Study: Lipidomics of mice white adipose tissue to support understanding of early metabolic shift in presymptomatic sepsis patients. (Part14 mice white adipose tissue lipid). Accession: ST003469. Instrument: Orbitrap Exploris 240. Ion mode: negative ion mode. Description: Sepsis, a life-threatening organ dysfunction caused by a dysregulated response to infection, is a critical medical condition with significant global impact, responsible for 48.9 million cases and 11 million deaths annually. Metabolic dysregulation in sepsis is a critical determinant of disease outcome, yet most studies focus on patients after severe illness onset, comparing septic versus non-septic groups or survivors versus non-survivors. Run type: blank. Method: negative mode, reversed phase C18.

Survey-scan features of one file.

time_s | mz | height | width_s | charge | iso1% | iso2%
286 | 541.839 | 3.0e4 | 24 | - | - | -
286 | 327.921 | 2.9e4 | 108 | - | - | -
286 | 457.879 | 2.5e4 | 29 | - | - | -
286 | 905.063 | 4.3e4 | 3 | - | - | -
286 | 251.787 | 3.0e4 | 7 | - | - | -
286 | 795.165 | 2.8e4 | 4 | - | - | -
286 | 316.948 | 2.7e4 | 44 | - | - | -
286 | 309.895 | 2.5e4 | 7 | - | - | -
286 | 617.226 | 2.5e4 | 5 | - | - | -
286 | 379.156 | 2.4e4 | 6 | - | - | -
287 | 482.811 | 4.9e4 | 24 | - | - | -
287 | 793.168 | 3.0e4 | 3 | - | - | -
287 | 395.908 | 2.7e4 | 6 | - | - | -
287 | 299.919 | 2.6e4 | 33 | - | - | -
287 | 491.830 | 2.5e4 | 15 | - | - | -
287 | 212.929 | 2.4e4 | 22 | - | - | -
288 | 280.825 | 2.3e4 | 4 | - | - | -
288 | 308.936 | 2.6e4 | 71 | - | - | -
290 | 278.828 | 3.4e4 | 12 | - | - | -
290 | 211.831 | 3.6e4 | 86 | - | - | -
290 | 506.133 | 2.9e4 | 9 | - | - | -
291 | 309.174 | 2.5e4 | 29 | - | - | -
291 | 202.940 | 2.2e4 | 26 | - | - | -
292 | 574.177 | 4.6e4 | 63 | - | - | -
292 | 686.773 | 2.3e4 | 20 | - | - | -
292 | 748.744 | 3.0e4 | 7 | - | - | -
292 | 262.857 | 2.9e4 | 35 | - | - | -
292 | 603.810 | 2.9e4 | 68 | - | - | -
292 | 241.883 | 2.7e4 | 41 | - | - | -
292 | 238.858 | 2.7e4 | 9 | - | - | -
293 | 774.808 | 2.7e4 | 11 | - | - | -
293 | 233.155 | 2.4e4 | 48 | - | - | -
293 | 411.881 | 2.4e4 | 11 | - | - | -
294 | 259.897 | 2.3e4 | 6 | - | - | -
294 | 298.156 | 2.3e4 | 7 | - | - | -
295 | 279.857 | 3.0e4 | 18 | - | - | -
296 | 628.806 | 2.8e4 | 10 | - | - | -
296 | 313.856 | 2.3e4 | 27 | - | - | -
296 | 291.200 | 2.5e4 | 19 | - | - | -
296 | 457.880 | 2.2e4 | 4 | - | - | -
296 | 320.875 | 2.2e4 | 13 | - | - | -
298 | 221.851 | 2.5e4 | 13 | - | - | -
298 | 331.979 | 2.3e4 | 35 | - | - | -
300 | 384.875 | 2.2e4 | 6 | - | - | -
300 | 258.916 | 3.1e4 | 37 | - | - | -
301 | 617.227 | 2.7e4 | 13 | - | - | -
301 | 306.909 | 2.6e4 | 13 | - | - | -
302 | 576.175 | 4.1e4 | 24 | - | - | -
302 | 306.919 | 2.6e4 | 21 | - | - | -
302 | 324.942 | 2.2e4 | 7 | - | - | -
302 | 222.811 | 2.8e4 | 30 | - | - | -
302 | 457.879 | 2.5e4 | 5 | - | - | -
303 | 524.850 | 4.9e4 | 17 | - | - | -
303 | 680.757 | 2.6e4 | 16 | - | - | -
303 | 381.859 | 2.3e4 | 12 | - | - | -
303 | 223.848 | 2.2e4 | 49 | - | - | -
304 | 309.895 | 3.1e4 | 30 | - | - | -
304 | 500.141 | 2.3e4 | 8 | - | - | -
304 | 346.881 | 3.9e4 | 21 | - | - | -
304 | 588.820 | 2.8e4 | 7 | - | - | -
304 | 452.845 | 2.2e4 | 17 | - | - | -
306 | 644.787 | 2.5e4 | 18 | - | - | -
306 | 229.882 | 2.2e4 | 27 | - | - | -
306 | 492.898 | 3.7e4 | 20 | - | - | -
306 | 234.912 | 2.4e4 | 22 | - | - | -
306 | 248.850 | 2.4e4 | 14 | - | - | -
306 | 304.870 | 2.2e4 | 9 | - | - | -
306 | 222.028 | 2.2e4 | 51 | - | - | -
307 | 280.826 | 2.8e4 | 16 | - | - | -
307 | 634.761 | 2.4e4 | 9 | - | - | -
308 | 367.907 | 2.5e4 | 45 | - | - | -
308 | 362.941 | 3.0e4 | 39 | - | - | -
308 | 316.948 | 2.6e4 | 39 | - | - | -
308 | 262.893 | 2.3e4 | 5 | - | - | -
309 | 491.830 | 2.5e4 | 4 | - | - | -
309 | 207.830 | 2.4e4 | 7 | - | - | -
310 | 514.893 | 3.1e4 | 57 | - | - | -
310 | 576.803 | 3.3e4 | 14 | - | - | -
310 | 566.146 | 2.3e4 | 13 | - | - | -
311 | 359.871 | 2.9e4 | 24 | - | - | -
311 | 437.814 | 2.6e4 | 26 | - | - | -
311 | 305.900 | 2.6e4 | 32 | - | - | -
312 | 411.881 | 2.4e4 | 6 | - | - | -
312 | 506.133 | 2.3e4 | 13 | - | - | -
312 | 492.830 | 2.3e4 | 17 | - | - | -
313 | 208.936 | 2.8e4 | 9 | - | - | -
313 | 212.929 | 2.3e4 | 7 | - | - | -
313 | 660.824 | 2.2e4 | 7 | - | - | -
314 | 588.820 | 3.2e4 | 23 | - | - | -
314 | 204.957 | 2.8e4 | 43 | - | - | -
314 | 395.908 | 2.6e4 | 23 | - | - | -
314 | 564.149 | 2.6e4 | 25 | - | - | -
314 | 293.884 | 2.6e4 | 57 | - | - | -
314 | 504.804 | 2.5e4 | 9 | - | - | -
315 | 439.888 | 3.2e4 | 163 | - | - | -
315 | 342.825 | 2.6e4 | 42 | - | - | -
316 | 635.759 | 2.7e4 | 23 | - | - | -
316 | 201.822 | 2.4e4 | 69 | - | - | -
316 | 603.810 | 2.4e4 | 17 | - | - | -
316 | 393.171 | 2.2e4 | 7 | - | - | -
